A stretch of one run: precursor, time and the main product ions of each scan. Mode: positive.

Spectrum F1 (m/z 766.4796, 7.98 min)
{133.086, 0.07}
{311.296, 0.34}
{312.304, 0.12}
{763.458, 0.12}
{763.966, 0.08}
{764.469, 0.05}
{764.951, 0.08}
{766.476, 1.00}

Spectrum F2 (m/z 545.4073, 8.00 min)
{283.268, 0.08}
{543.164, 0.02}
{545.408, 1.00}

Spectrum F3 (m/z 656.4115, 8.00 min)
{133.089, 0.06}
{177.114, 0.06}
{269.255, 0.05}
{283.266, 0.22}
{284.259, 0.05}
{311.297, 0.34}
{312.305, 0.07}
{636.057, 0.09}
{653.384, 0.04}
{656.409, 1.00}

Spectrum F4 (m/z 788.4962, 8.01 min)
{89.060, 0.03}
{133.088, 0.13}
{177.114, 0.05}
{287.155, 0.05}
{311.299, 0.39}
{312.302, 0.12}
{481.267, 0.03}
{785.478, 0.10}
{785.981, 0.09}
{788.489, 1.00}

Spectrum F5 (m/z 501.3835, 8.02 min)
{283.241, 0.02}
{283.267, 0.07}
{501.385, 1.00}

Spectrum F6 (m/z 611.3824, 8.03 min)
{89.062, 0.02}
{133.087, 0.01}
{177.112, 0.02}
{283.268, 0.23}
{284.270, 0.05}
{311.297, 0.07}
{435.233, 0.01}
{608.364, 0.02}
{609.364, 0.03}
{611.378, 1.00}

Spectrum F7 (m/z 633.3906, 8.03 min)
{89.060, 0.03}
{198.155, 0.02}
{283.268, 0.16}
{284.266, 0.04}
{311.305, 0.09}
{312.305, 0.03}
{437.243, 0.02}
{630.378, 0.03}
{631.365, 0.03}
{633.391, 1.00}

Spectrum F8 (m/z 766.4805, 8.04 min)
{89.061, 0.08}
{133.087, 0.06}
{177.113, 0.03}
{311.301, 0.52}
{312.303, 0.13}
{313.303, 0.03}
{763.468, 0.10}
{763.976, 0.06}
{764.474, 0.05}
{766.478, 1.00}

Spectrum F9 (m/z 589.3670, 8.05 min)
{89.063, 0.02}
{133.088, 0.02}
{155.071, 0.01}
{239.243, 0.01}
{283.267, 0.21}
{284.271, 0.05}
{311.298, 0.04}
{586.349, 0.02}
{586.869, 0.01}
{589.366, 1.00}

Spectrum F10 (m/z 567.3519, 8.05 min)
{89.063, 0.01}
{133.086, 0.01}
{177.116, 0.01}
{283.267, 0.22}
{284.272, 0.04}
{311.299, 0.03}
{312.305, 0.01}
{564.346, 0.02}
{564.849, 0.01}
{567.353, 1.00}

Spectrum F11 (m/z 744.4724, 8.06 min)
{89.063, 0.05}
{133.089, 0.11}
{311.300, 0.46}
{312.305, 0.12}
{603.546, 0.20}
{604.550, 0.06}
{741.465, 0.07}
{741.959, 0.04}
{742.458, 0.06}
{744.468, 1.00}

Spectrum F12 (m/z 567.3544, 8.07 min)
{89.062, 0.01}
{133.088, 0.03}
{283.270, 0.26}
{284.274, 0.05}
{311.302, 0.04}
{312.297, 0.01}
{564.346, 0.03}
{564.846, 0.02}
{565.346, 0.01}
{567.354, 1.00}

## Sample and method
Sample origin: Leptospira
Mass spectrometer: maXis
This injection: strain: Paris; method: C18 LC-MS/MS positive mode, maXis; medium: medium with vitamin B12
Study: Leptospira-media-test
